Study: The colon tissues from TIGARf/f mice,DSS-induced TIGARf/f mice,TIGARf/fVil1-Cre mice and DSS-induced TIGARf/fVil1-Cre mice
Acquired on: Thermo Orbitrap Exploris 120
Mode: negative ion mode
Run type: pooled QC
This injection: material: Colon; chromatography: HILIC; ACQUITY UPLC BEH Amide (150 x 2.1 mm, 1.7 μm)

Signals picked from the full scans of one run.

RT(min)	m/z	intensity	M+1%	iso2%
5.73	113.0245	9.9e5	-	-
5.73	139.0262	8.1e5	5	6
5.73	143.0211	1.4e5	-	-
5.74	166.0292	3.6e5	-	-
5.74	96.0204	3.3e5	-	-
5.74	93.0207	2.0e5	-	-
5.74	146.9660	1.2e6	-	-
5.74	305.0232	7.1e5	-	-
5.74	387.0257	2.9e5	-	-
5.74	179.9973	2.1e5	-	-
5.75	341.0833	3.4e5	-	-
5.75	83.0251	2.8e5	-	-
5.75	269.0879	2.2e5	-	-
5.75	215.0329	9.8e5	7	34
5.75	112.9856	8.6e5	-	-
5.75	71.0139	7.3e5	-	-
5.75	367.1048	5.3e5	15	-
5.75	242.0518	2.4e5	-	-
5.75	167.8776	2.3e5	-	-
5.75	325.0888	1.4e5	-	-
5.75	366.1087	1.4e5	-	-
5.76	144.0302	6.3e5	-	-
5.76	224.9590	2.3e5	-	-
5.76	188.0136	2.0e5	-	-
5.76	221.9844	1.8e5	-	-
5.76	210.9807	1.4e5	-	-
5.76	302.0731	1.4e5	-	-
5.76	364.0914	3.8e5	-	-
5.76	304.0707	3.5e5	-	-
5.76	580.9713	3.2e5	-	-
5.76	387.1074	2.0e5	-	-
5.76	515.9774	1.7e5	-	-
5.77	403.1024	7.4e5	16	-
5.77	126.0196	6.9e5	-	-
5.77	145.0143	6.2e5	-	-
5.77	558.9892	4.2e5	-	-
5.77	82.0298	3.1e5	-	-
5.77	93.0207	2.5e5	-	-
5.77	411.9927	2.9e5	-	-
5.77	809.0176	2.9e5	-	-
5.77	281.9966	2.7e5	-	-
5.77	934.0321	1.5e5	-	-
5.77	537.0072	7.1e5	16	29
5.77	396.0183	5.5e5	-	-
5.77	272.0081	2.8e5	-	-
5.77	137.9867	2.4e5	-	-
5.77	773.0594	2.1e5	-	-
5.77	352.9871	1.6e5	-	-
5.77	94.9807	1.4e5	-	-
5.78	114.0559	6.2e5	-	-
5.78	999.1101	5.9e5	37	53
5.78	646.0479	4.4e5	21	25
5.78	787.0364	4.1e5	26	43
5.78	134.8948	3.8e5	-	-
5.78	278.9814	3.2e5	-	-
5.78	106.9809	3.0e5	-	-
5.78	937.6016	2.0e5	-	-
5.78	136.8918	1.9e5	-	-
5.78	350.1089	1.4e5	-	-
5.78	521.0333	1.2e6	13	24
5.78	85.0043	1.2e6	-	-
5.78	125.0044	7.6e5	-	-
5.78	203.0871	3.8e5	-	-
5.78	662.0220	3.6e5	-	-
5.78	81.9531	2.7e5	-	-
5.78	80.9652	2.6e5	-	-
5.78	912.0508	2.0e5	-	-
5.79	771.0626	6.8e5	20	-
5.79	116.0354	5.3e5	-	-
5.79	122.9759	3.9e5	-	-
5.79	896.0759	3.8e5	29	-
5.79	121.0296	2.7e5	-	-
5.79	165.0193	2.7e5	-	-
5.79	1021.0911	2.2e5	33	61
5.79	211.0014	5.3e5	-	-
5.79	74.0248	2.5e5	-	-
5.79	918.0586	1.4e5	-	-
5.79	684.0038	1.4e5	-	-
5.79	194.9057	1.4e5	-	-
5.80	126.0118	7.5e5	-	-
5.80	272.9999	6.5e5	-	-
5.80	418.0002	5.4e5	-	-
5.80	543.0152	3.6e5	-	-
5.80	433.9744	3.0e5	-	-
5.80	793.0449	2.9e5	-	-
5.80	217.0830	2.3e5	-	-
5.80	668.0301	1.5e5	-	-
5.80	460.1424	1.4e5	-	-
5.80	574.9629	1.4e5	-	-
5.80	580.9712	3.0e5	-	-
5.80	116.9285	2.8e5	-	-
5.80	564.9971	2.6e5	-	-
5.80	169.8777	1.8e5	-	-
5.80	500.0035	1.7e5	-	-
5.80	515.9774	1.7e5	-	-
5.80	596.9450	1.5e5	-	-
5.80	353.0065	1.4e5	-	-
5.81	206.0105	1.1e6	5	5
5.81	435.0099	1.5e5	-	-
5.81	231.0234	1.4e5	-	-
5.81	224.9590	2.5e5	-	-
5.81	398.1233	1.6e5	18	-
5.81	112.9225	1.5e5	-	-
5.81	229.0078	1.5e5	-	-
5.82	156.9909	7.7e5	6	9
5.82	96.0203	4.4e5	-	-
5.82	396.2176	1.8e5	-	-
5.82	370.0162	1.5e5	-	-
5.82	85.0043	1.2e6	-	-
5.82	409.3108	1.1e6	30	-
5.82	341.0832	3.9e5	12	-
5.83	119.0170	4.1e5	-	-
5.83	278.0881	2.8e5	12	-
5.83	204.0778	2.7e5	12	-
5.83	275.0320	2.0e5	-	-
5.83	325.0889	1.6e5	-	-
5.83	221.0307	2.4e5	-	-
5.84	210.0384	5.3e5	7	-
5.84	279.0599	1.4e5	-	-
5.84	143.9914	5.7e5	-	-
5.85	120.0316	3.4e5	-	-
5.86	234.9758	2.4e5	-	-
5.86	162.9399	1.7e5	-	-
5.86	172.9579	2.1e5	-	-
5.86	119.9470	1.4e5	-	-
5.87	154.9474	2.0e5	-	-
5.88	119.9761	3.7e5	-	-
5.88	158.9391	2.6e5	-	-
5.88	103.0401	1.7e5	-	-
5.89	319.0945	7.4e5	13	4
5.89	322.0691	5.7e5	8	5
5.89	119.0170	4.2e5	-	-
5.91	120.0316	3.3e5	6	-
5.91	116.9286	1.5e5	-	-
5.92	119.9470	1.6e5	-	-
5.92	143.9915	6.7e5	-	-
5.93	132.0303	1.8e5	-	-
5.94	143.9914	7.1e5	-	-
5.94	116.9725	2.1e5	-	-
5.95	120.0316	3.3e5	-	-
5.95	232.9246	1.4e5	-	-
5.95	360.0708	1.9e5	12	-
5.95	116.9286	1.5e5	-	-
5.97	181.0289	4.8e5	-	-
5.97	119.9470	1.7e5	-	-
5.98	93.0206	2.0e5	-	-
5.98	495.1699	2.1e5	24	-
5.99	143.9914	7.0e5	-	-
5.99	112.9881	1.5e5	8	-
6.00	89.0244	7.7e5	-	-
6.01	139.0514	2.1e5	-	-
6.01	111.0200	1.8e5	-	-
6.02	87.0087	7.6e5	-	-
6.02	127.0013	3.1e5	-	-
6.02	119.0170	1.0e6	-	-
6.02	498.3547	5.2e5	27	-
6.02	470.3235	2.9e5	-	-
6.02	672.9707	1.7e5	-	-
6.02	442.2912	1.5e5	-	-
6.02	754.9735	1.5e5	-	-
6.02	129.0194	1.4e5	-	-
6.03	89.0244	7.7e5	-	-
6.03	235.9737	4.6e5	-	-
6.03	299.0062	3.7e5	-	-
6.03	93.0206	2.3e5	-	-
6.03	116.0354	2.0e5	-	-
6.03	128.0354	1.8e5	-	-
6.03	72.9931	1.5e5	-	-
6.03	204.0527	1.5e5	-	-
6.03	485.0027	1.0e6	-	-
6.03	402.9994	7.4e5	-	-
6.03	116.9725	4.0e5	-	-
6.03	320.9974	4.0e5	-	-
6.03	731.0122	1.2e6	-	-
6.03	813.0151	7.0e5	-	-
6.03	636.0103	4.3e5	-	-
6.03	487.0032	1.4e5	-	-
6.04	554.0074	5.3e5	-	-
6.04	1014.0297	5.1e5	83	-
6.04	895.0174	4.6e5	-	-
6.04	949.0205	2.7e5	-	-
6.04	656.9963	1.1e6	-	-
6.04	783.0257	6.5e5	-	-
6.04	879.5468	5.9e5	-	-
6.04	70.4492	5.9e5	-	-
6.04	986.0121	5.4e5	-	-
6.04	850.0231	5.1e5	-	-
6.04	891.5260	3.3e5	-	-
6.04	545.0146	2.9e5	-	-
6.05	509.0215	6.5e5	-	-
6.05	288.0079	4.9e5	-	-
6.05	120.0316	4.7e5	-	-
6.05	627.0182	4.2e5	-	-
6.05	127.9966	3.9e5	-	-
6.05	470.0101	3.8e5	-	-
6.05	470.0543	3.7e5	-	-
6.05	82.0037	2.9e5	-	-
6.05	1043.5514	1.0e6	130	-
6.05	88.5609	9.5e5	-	-
6.05	932.0268	7.7e5	-	-
